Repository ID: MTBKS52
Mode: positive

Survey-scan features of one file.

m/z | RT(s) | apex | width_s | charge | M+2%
652.674 | 972 | 3.6e1 | 5 | - | -
700.665 | 972 | 3.0e1 | 4 | - | -
645.613 | 972 | 2.9e1 | 9 | - | -
702.686 | 972 | 2.8e1 | 6 | - | -
659.610 | 972 | 2.6e1 | 4 | - | -
313.238 | 972 | 2.6e1 | 4 | - | -
663.480 | 972 | 2.3e1 | 6 | - | -
636.643 | 973 | 5.0e1 | 7 | - | -
605.572 | 973 | 3.7e1 | 6 | - | -
539.536 | 973 | 3.0e1 | 10 | - | -
698.674 | 973 | 2.3e1 | 4 | - | -
530.474 | 973 | 1.4e1 | 3 | - | -
557.576 | 973 | 1.3e1 | 4 | - | -
603.562 | 973 | 3.5e1 | 5 | - | -
541.557 | 973 | 2.0e1 | 12 | - | -
634.631 | 974 | 5.0e1 | 3 | - | -
638.668 | 974 | 3.7e1 | 7 | - | -
522.504 | 974 | 3.6e1 | 11 | - | -
182.194 | 974 | 3.1e1 | 8 | - | -
611.551 | 974 | 2.0e1 | 4 | - | -
149.937 | 974 | 1.0e1 | 4 | - | -
635.630 | 974 | 3.6e1 | 9 | - | -
644.607 | 974 | 3.3e1 | 5 | - | -
718.712 | 974 | 2.6e1 | 5 | - | -
182.964 | 974 | 2.5e1 | 4 | - | -
643.590 | 974 | 2.4e1 | 3 | - | -
217.111 | 974 | 2.3e1 | 5 | - | -
443.340 | 974 | 2.1e1 | 5 | - | -
528.554 | 974 | 2.0e1 | 5 | - | -
533.366 | 974 | 1.7e1 | 7 | - | -
687.658 | 974 | 1.5e1 | 4 | - | -
678.672 | 975 | 4.0e1 | 4 | - | -
567.570 | 975 | 3.8e1 | 9 | - | -
143.963 | 975 | 3.7e1 | 5 | - | -
553.559 | 975 | 3.2e1 | 4 | - | -
510.508 | 975 | 3.1e1 | 6 | - | -
413.275 | 975 | 2.7e1 | 9 | - | -
484.488 | 975 | 2.6e1 | 4 | - | -
141.000 | 975 | 2.4e1 | 8 | - | -
473.360 | 975 | 2.2e1 | 5 | - | -
507.456 | 975 | 2.0e1 | 4 | - | -
726.682 | 975 | 1.7e1 | 4 | - | -
100.015 | 975 | 1.1e1 | 4 | - | -
581.580 | 975 | 4.6e1 | 13 | - | -
526.539 | 975 | 4.3e1 | 14 | 1 | -
688.665 | 975 | 3.2e1 | 3 | - | -
519.462 | 975 | 2.0e1 | 6 | - | -
544.479 | 975 | 1.5e1 | 3 | - | -
582.594 | 976 | 5.2e1 | 3 | - | -
648.643 | 976 | 5.2e1 | 33 | - | -
579.567 | 976 | 3.5e1 | 5 | - | -
498.504 | 976 | 3.2e1 | 13 | - | -
558.503 | 976 | 2.5e1 | 4 | - | -
589.542 | 976 | 2.4e1 | 5 | - | -
525.521 | 976 | 2.2e1 | 10 | - | -
391.295 | 976 | 1.9e1 | 4 | - | -
284.297 | 976 | 1.7e1 | 6 | - | -
658.521 | 976 | 1.4e1 | 5 | - | -
754.705 | 976 | 1.1e1 | 4 | - | -
355.284 | 976 | 1.0e1 | 3 | - | -
453.786 | 976 | 1.5e1 | 4 | - | -
638.652 | 977 | 5.2e1 | 14 | - | -
605.580 | 977 | 4.6e1 | 25 | - | -
357.262 | 977 | 3.8e1 | 4 | - | -
674.658 | 977 | 3.4e1 | 4 | - | -
217.106 | 977 | 2.4e1 | 5 | - | -
484.397 | 977 | 2.0e1 | 8 | - | -
554.565 | 977 | 5.0e1 | 12 | - | -
576.544 | 977 | 5.0e1 | 9 | - | -
550.544 | 977 | 4.8e1 | 3 | - | -
658.628 | 977 | 3.9e1 | 13 | - | -
445.318 | 977 | 2.7e1 | 5 | - | -
399.311 | 977 | 2.3e1 | 5 | - | -
545.474 | 977 | 1.8e1 | 8 | - | -
898.795 | 977 | 1.1e1 | 4 | - | -
105.957 | 977 | 9.6e0 | 4 | - | -
510.501 | 978 | 3.4e1 | 14 | - | -
628.572 | 978 | 3.3e1 | 5 | - | -
652.672 | 978 | 3.3e1 | 3 | - | -
537.513 | 978 | 3.2e1 | 12 | - | -
273.169 | 978 | 2.2e1 | 5 | - | -
584.614 | 978 | 1.9e1 | 3 | - | -
707.708 | 978 | 1.4e1 | 5 | - | -
250.183 | 978 | 1.3e1 | 9 | - | -
143.965 | 978 | 3.8e1 | 6 | - | -
682.650 | 978 | 2.9e1 | 4 | - | -
672.637 | 979 | 3.2e1 | 5 | - | -
586.529 | 979 | 2.8e1 | 4 | - | -
656.609 | 979 | 2.5e1 | 6 | - | -
508.489 | 979 | 2.5e1 | 4 | - | -
565.550 | 979 | 4.3e1 | 14 | - | -
546.500 | 979 | 2.8e1 | 4 | - | -
555.578 | 979 | 1.8e1 | 6 | - | -
136.023 | 979 | 1.7e1 | 17 | - | -
511.512 | 979 | 1.7e1 | 5 | - | -
610.628 | 980 | 5.1e1 | 6 | - | -
551.532 | 980 | 3.9e1 | 6 | - | -
614.567 | 980 | 3.2e1 | 5 | - | -
690.696 | 980 | 2.7e1 | 5 | - | -
710.687 | 980 | 2.3e1 | 4 | - | -
667.692 | 980 | 2.1e1 | 5 | - | -
696.638 | 980 | 1.9e1 | 3 | - | -
507.464 | 980 | 1.7e1 | 6 | - | -
470.470 | 980 | 1.3e1 | 4 | - | -
540.556 | 980 | 4.1e1 | 9 | - | -
583.601 | 980 | 2.8e1 | 19 | - | -
399.319 | 980 | 2.5e1 | 5 | - | -
704.701 | 980 | 2.3e1 | 4 | - | -
903.753 | 980 | 1.9e1 | 12 | - | -
380.336 | 980 | 1.3e1 | 7 | - | -
577.554 | 981 | 4.6e1 | 7 | - | -
662.660 | 981 | 4.3e1 | 5 | - | -
660.639 | 981 | 3.9e1 | 5 | - | -
682.630 | 981 | 3.1e1 | 6 | - | -
563.530 | 981 | 3.0e1 | 9 | - | -
561.516 | 981 | 2.6e1 | 14 | - | -
141.988 | 981 | 1.9e1 | 9 | - | -
223.991 | 981 | 1.8e1 | 7 | - | -
335.282 | 981 | 1.2e1 | 6 | - | -
113.019 | 981 | 1.1e1 | 5 | - | -
536.519 | 981 | 5.2e1 | 6 | - | -
512.518 | 981 | 3.5e1 | 4 | - | -
553.551 | 981 | 3.1e1 | 7 | - | -
103.959 | 981 | 2.8e1 | 23 | - | -
145.956 | 981 | 2.8e1 | 2 | - | -
573.512 | 981 | 2.5e1 | 5 | - | -
751.516 | 981 | 2.1e1 | 5 | - | -
744.686 | 981 | 1.5e1 | 5 | - | -
617.586 | 982 | 3.7e1 | 4 | - | -
663.649 | 982 | 3.5e1 | 17 | - | -
730.711 | 982 | 2.4e1 | 5 | - | -
764.550 | 982 | 1.5e1 | 4 | - | -
509.348 | 982 | 1.2e1 | 5 | - | -
408.358 | 982 | 1.1e1 | 5 | - | -
124.089 | 982 | 1.0e1 | 3 | - | -
618.598 | 982 | 5.1e1 | 7 | - | -
624.631 | 982 | 4.7e1 | 9 | - | -
550.537 | 982 | 4.6e1 | 6 | - | -
617.573 | 982 | 4.1e1 | 6 | - | -
524.521 | 982 | 3.7e1 | 4 | - | -
561.529 | 982 | 2.9e1 | 3 | - | -
654.606 | 982 | 2.8e1 | 9 | - | -
313.240 | 982 | 2.7e1 | 12 | - | -
441.343 | 982 | 2.0e1 | 4 | - | -
149.933 | 982 | 9.1e0 | 12 | - | -
650.656 | 983 | 4.8e1 | 14 | - | -
540.547 | 983 | 4.4e1 | 6 | - | -
567.575 | 983 | 3.1e1 | 4 | - | -
637.642 | 983 | 3.1e1 | 8 | - | -
684.654 | 983 | 3.0e1 | 6 | - | -
575.532 | 983 | 2.6e1 | 8 | - | -
556.472 | 983 | 2.5e1 | 4 | - | -
391.294 | 983 | 2.2e1 | 6 | - | -
186.985 | 983 | 1.6e1 | 9 | - | -
147.936 | 983 | 1.2e1 | 6 | - | -
639.644 | 983 | 2.2e1 | 5 | - | -
715.196 | 983 | 1.1e1 | 4 | - | -
607.594 | 984 | 4.4e1 | 19 | - | -
688.657 | 984 | 3.9e1 | 6 | - | -
591.568 | 984 | 3.5e1 | 6 | - | -
642.606 | 984 | 3.2e1 | 4 | - | -
716.697 | 984 | 2.5e1 | 10 | - | -
525.520 | 984 | 2.5e1 | 6 | - | -
599.527 | 984 | 2.4e1 | 13 | - | -
494.473 | 984 | 1.7e1 | 4 | - | -
357.268 | 984 | 3.8e1 | 19 | - | -
676.685 | 984 | 3.7e1 | 4 | - | -
587.528 | 984 | 3.2e1 | 13 | - | -
547.496 | 984 | 2.3e1 | 4 | - | -
511.505 | 984 | 1.7e1 | 11 | - | -
550.529 | 985 | 5.1e1 | 4 | - | -
588.554 | 985 | 3.8e1 | 10 | - | -
660.645 | 985 | 3.8e1 | 7 | - | -
548.524 | 985 | 3.6e1 | 5 | - | -
675.662 | 985 | 2.5e1 | 6 | - | -
700.687 | 985 | 2.4e1 | 7 | - | -
597.616 | 985 | 2.4e1 | 5 | - | -
555.567 | 985 | 2.1e1 | 8 | - | -
724.682 | 985 | 1.8e1 | 3 | - | -
505.449 | 985 | 1.8e1 | 4 | - | -
415.297 | 985 | 1.8e1 | 6 | - | -
626.666 | 985 | 1.7e1 | 4 | - | -
744.720 | 985 | 1.3e1 | 3 | - | -
495.481 | 985 | 1.3e1 | 4 | - | -
526.418 | 985 | 1.1e1 | 5 | - | -
635.437 | 985 | 1.0e1 | 5 | - | -
149.933 | 985 | 9.1e0 | 12 | - | -
664.665 | 985 | 4.4e1 | 3 | - | -
577.542 | 985 | 3.7e1 | 4 | - | -
589.541 | 985 | 3.4e1 | 5 | - | -
441.354 | 985 | 2.6e1 | 3 | - | -
498.505 | 985 | 2.4e1 | 7 | - | -
445.311 | 985 | 2.4e1 | 5 | - | -
140.999 | 985 | 2.4e1 | 12 | - | -
702.528 | 985 | 1.6e1 | 3 | - | -
170.106 | 985 | 1.4e1 | 11 | - | -
734.727 | 985 | 1.4e1 | 5 | - | -
492.457 | 985 | 1.3e1 | 4 | - | -
636.637 | 986 | 5.1e1 | 12 | - | -
616.587 | 986 | 4.1e1 | 5 | - | -
647.622 | 986 | 3.1e1 | 11 | - | -
549.522 | 986 | 2.8e1 | 5 | - | -
677.669 | 986 | 2.3e1 | 4 | - | -
438.388 | 986 | 1.3e1 | 6 | - | -
576.552 | 986 | 5.1e1 | 4 | - | -
593.577 | 986 | 4.3e1 | 8 | - | -
551.528 | 986 | 3.1e1 | 9 | - | -
526.536 | 986 | 3.1e1 | 7 | - | -
539.541 | 986 | 2.6e1 | 5 | - | -
466.407 | 986 | 1.6e1 | 7 | - | -
142.098 | 986 | 1.4e1 | 4 | - | -
743.699 | 986 | 1.2e1 | 5 | - | -
129.991 | 986 | 1.0e1 | 3 | - | -
662.665 | 987 | 4.6e1 | 3 | - | -
536.526 | 987 | 4.3e1 | 6 | - | -
644.606 | 987 | 4.1e1 | 11 | - | -
659.621 | 987 | 3.4e1 | 10 | - | -
553.559 | 987 | 3.2e1 | 6 | - | -
685.635 | 987 | 2.0e1 | 4 | - | -
243.884 | 987 | 1.4e1 | 2 | - | -
693.709 | 987 | 1.2e1 | 7 | - | -
674.654 | 987 | 3.9e1 | 10 | - | -
570.595 | 987 | 2.3e1 | 10 | - | -
585.507 | 987 | 2.2e1 | 5 | - | -
590.564 | 988 | 5.2e1 | 19 | - | -
512.516 | 988 | 3.4e1 | 4 | - | -
103.960 | 988 | 2.5e1 | 6 | - | -
559.504 | 988 | 2.1e1 | 4 | - | -
569.594 | 988 | 2.0e1 | 3 | - | -
732.700 | 988 | 2.0e1 | 4 | - | -
533.373 | 988 | 1.4e1 | 7 | - | -
746.588 | 988 | 1.2e1 | 5 | - | -
171.148 | 988 | 1.0e1 | 4 | - | -
331.213 | 988 | 9.8e0 | 3 | - | -
406.329 | 988 | 4.6e1 | 6 | 1 | -
182.192 | 988 | 4.2e1 | 5 | - | -
548.514 | 988 | 3.7e1 | 6 | - | -
577.553 | 988 | 3.4e1 | 3 | - | -
704.697 | 988 | 3.3e1 | 8 | - | -
682.640 | 988 | 2.7e1 | 5 | - | -
498.511 | 988 | 2.0e1 | 5 | - | -
105.956 | 988 | 1.3e1 | 9 | - | -
610.624 | 989 | 4.8e1 | 11 | 1 | -
673.644 | 989 | 3.3e1 | 10 | - | -
630.586 | 989 | 3.5e1 | 8 | - | -
601.536 | 989 | 2.9e1 | 13 | - | -
397.328 | 989 | 2.7e1 | 4 | - | -
520.480 | 989 | 2.2e1 | 3 | - | -
763.539 | 989 | 2.1e1 | 3 | - | -
484.386 | 989 | 1.8e1 | 6 | - | -
250.185 | 989 | 1.5e1 | 3 | - | -
572.429 | 989 | 1.1e1 | 4 | - | -
588.544 | 990 | 3.9e1 | 12 | - | -
652.673 | 990 | 3.8e1 | 4 | - | -
540.556 | 990 | 3.7e1 | 7 | - | -
565.548 | 990 | 3.2e1 | 5 | - | -
523.502 | 990 | 2.5e1 | 16 | - | -
539.531 | 990 | 2.4e1 | 3 | - | -
584.625 | 990 | 2.4e1 | 5 | - | -
112.088 | 990 | 2.3e1 | 9 | - | -
525.511 | 990 | 2.1e1 | 3 | - | -
384.344 | 990 | 1.4e1 | 5 | - | -
662.653 | 990 | 5.0e1 | 5 | - | -
649.643 | 990 | 3.2e1 | 7 | - | -
694.692 | 990 | 3.1e1 | 4 | - | -
692.704 | 990 | 2.9e1 | 4 | - | -
547.506 | 990 | 2.4e1 | 4 | - | -
573.492 | 990 | 2.3e1 | 5 | - | -
559.495 | 990 | 2.0e1 | 6 | - | -
111.523 | 990 | 1.2e1 | 4 | - | -
596.604 | 991 | 4.9e1 | 8 | - | -
401.291 | 991 | 3.6e1 | 19 | - | -
575.524 | 991 | 3.4e1 | 6 | - | -
529.424 | 991 | 2.1e1 | 5 | - | -
554.564 | 991 | 4.5e1 | 5 | - | -
146.985 | 991 | 4.1e1 | 43 | - | -
678.693 | 991 | 3.7e1 | 6 | - | -
479.430 | 991 | 1.2e1 | 4 | - | -
761.605 | 991 | 1.1e1 | 4 | - | -
576.548 | 992 | 5.0e1 | 13 | - | -
401.288 | 992 | 3.0e1 | 3 | - | -
624.206 | 992 | 2.2e1 | 8 | - | -
636.637 | 992 | 5.2e1 | 10 | - | -
182.195 | 992 | 5.1e1 | 7 | - | -
621.608 | 992 | 4.5e1 | 8 | - | -
567.574 | 992 | 3.3e1 | 9 | - | -
669.614 | 992 | 1.9e1 | 5 | - | -
170.099 | 992 | 1.6e1 | 5 | - | -
676.662 | 993 | 3.6e1 | 8 | - | -
638.658 | 993 | 3.5e1 | 3 | - | -
657.576 | 993 | 3.2e1 | 5 | - | -
611.186 | 993 | 2.9e1 | 5 | - | -
445.326 | 993 | 2.8e1 | 4 | - | -
143.966 | 993 | 2.8e1 | 2 | - | -
494.469 | 993 | 2.7e1 | 4 | - | -
763.522 | 993 | 2.5e1 | 6 | - | -
487.363 | 993 | 2.1e1 | 4 | - | -
546.503 | 993 | 2.0e1 | 3 | - | -
506.451 | 993 | 1.8e1 | 4 | - | -
124.091 | 993 | 1.4e1 | 18 | - | -
527.433 | 993 | 1.4e1 | 5 | - | -
756.719 | 993 | 1.3e1 | 5 | - | -
708.506 | 993 | 1.2e1 | 6 | - | -
261.137 | 993 | 1.1e1 | 3 | - | -
386.298 | 993 | 9.1e0 | 6 | - | -
631.581 | 993 | 5.0e1 | 4 | - | -
670.608 | 993 | 3.5e1 | 8 | - | -
581.582 | 993 | 3.3e1 | 7 | - | -
700.667 | 993 | 3.3e1 | 5 | - | -
672.630 | 993 | 3.2e1 | 4 | - | -
217.106 | 993 | 2.5e1 | 6 | - | -
597.620 | 993 | 2.3e1 | 3 | - | -
643.592 | 994 | 3.1e1 | 13 | - | -
589.548 | 994 | 3.1e1 | 13 | - | -
684.644 | 994 | 2.4e1 | 5 | - | -
528.425 | 994 | 1.9e1 | 5 | - | -
528.551 | 994 | 1.8e1 | 5 | - | -
666.593 | 994 | 1.8e1 | 4 | - | -
145.961 | 994 | 1.6e1 | 12 | - | -
723.611 | 994 | 1.4e1 | 3 | - | -
335.284 | 994 | 1.3e1 | 5 | - | -
438.385 | 994 | 1.2e1 | 3 | - | -
566.557 | 994 | 5.1e1 | 7 | - | -
658.628 | 994 | 4.8e1 | 8 | - | -
536.513 | 994 | 4.6e1 | 10 | - | -
526.536 | 994 | 3.6e1 | 9 | - | -
399.318 | 994 | 3.0e1 | 10 | - | -
718.688 | 994 | 2.4e1 | 5 | - | -
678.672 | 995 | 4.6e1 | 8 | - | -
788.623 | 995 | 1.5e1 | 8 | - | -
794.604 | 995 | 1.1e1 | 3 | - | -
591.566 | 995 | 4.2e1 | 7 | - | -
562.527 | 995 | 3.7e1 | 5 | - | -
652.662 | 995 | 3.6e1 | 7 | - | -
644.616 | 995 | 3.6e1 | 3 | - | -
903.751 | 995 | 1.8e1 | 4 | - | -
742.715 | 995 | 1.5e1 | 4 | - | -
764.712 | 995 | 1.5e1 | 5 | - | -
665.483 | 995 | 1.5e1 | 3 | - | -
393.305 | 995 | 1.3e1 | 4 | - | -
477.407 | 995 | 1.1e1 | 5 | - | -
624.644 | 996 | 4.7e1 | 11 | - | -
630.597 | 996 | 4.7e1 | 20 | - | -
651.649 | 996 | 4.0e1 | 7 | - | -
539.543 | 996 | 2.7e1 | 2 | - | -
558.510 | 996 | 2.0e1 | 9 | - | -
514.538 | 996 | 1.8e1 | 5 | - | -
904.743 | 996 | 1.3e1 | 7 | - | -
607.599 | 996 | 4.7e1 | 9 | - | -
406.332 | 996 | 3.9e1 | 6 | - | -
540.547 | 996 | 3.9e1 | 9 | - | -
619.601 | 996 | 3.6e1 | 5 | - | -
664.674 | 996 | 3.6e1 | 2 | - | -
642.605 | 996 | 3.0e1 | 4 | - | -
217.111 | 996 | 2.5e1 | 4 | - | -
597.617 | 996 | 2.3e1 | 8 | - | -
355.283 | 996 | 1.9e1 | 5 | - | -
722.735 | 996 | 1.5e1 | 6 | - | -
552.549 | 997 | 5.1e1 | 19 | - | -
524.516 | 997 | 4.2e1 | 6 | 1 | -
688.678 | 997 | 3.5e1 | 7 | - | -
623.617 | 997 | 3.2e1 | 11 | - | -
633.603 | 997 | 3.2e1 | 3 | - | -
537.516 | 997 | 3.1e1 | 8 | - | -
512.516 | 997 | 2.7e1 | 6 | - | -
313.235 | 997 | 2.7e1 | 4 | - | -
682.647 | 997 | 2.7e1 | 5 | - | -
661.647 | 997 | 2.4e1 | 5 | - | -
683.626 | 997 | 2.0e1 | 3 | - | -
547.498 | 997 | 1.8e1 | 4 | - | -
517.383 | 997 | 1.4e1 | 5 | - | -
715.224 | 997 | 9.0e0 | 5 | - | -
576.540 | 998 | 4.4e1 | 6 | - | -
648.650 | 998 | 4.4e1 | 3 | - | -
621.616 | 998 | 4.3e1 | 7 | - | -
579.569 | 998 | 4.1e1 | 20 | - | -
649.639 | 998 | 3.2e1 | 7 | - | -
587.521 | 998 | 2.6e1 | 5 | - | -
654.598 | 998 | 2.4e1 | 4 | - | -
485.384 | 998 | 2.2e1 | 4 | - | -
341.269 | 998 | 2.0e1 | 4 | - | -
339.345 | 998 | 1.0e1 | 8 | - | -
662.657 | 998 | 4.8e1 | 6 | - | -
443.332 | 998 | 2.2e1 | 6 | - | -
521.485 | 998 | 2.0e1 | 4 | - | -
501.385 | 998 | 1.4e1 | 5 | - | -
691.484 | 998 | 1.1e1 | 5 | - | -
685.434 | 998 | 1.0e1 | 4 | - | -
650.651 | 999 | 4.2e1 | 5 | - | -
605.567 | 999 | 3.9e1 | 4 | - | -
641.571 | 999 | 2.7e1 | 4 | - | -
684.647 | 999 | 2.5e1 | 5 | - | -
535.501 | 999 | 2.4e1 | 4 | - | -
706.721 | 999 | 2.2e1 | 5 | - | -
531.380 | 999 | 1.4e1 | 3 | - | -
701.691 | 999 | 1.2e1 | 3 | - | -
603.558 | 999 | 3.7e1 | 15 | - | -
627.578 | 999 | 2.7e1 | 5 | - | -
665.678 | 999 | 2.3e1 | 5 | - | -
102.087 | 999 | 1.9e1 | 5 | - | -
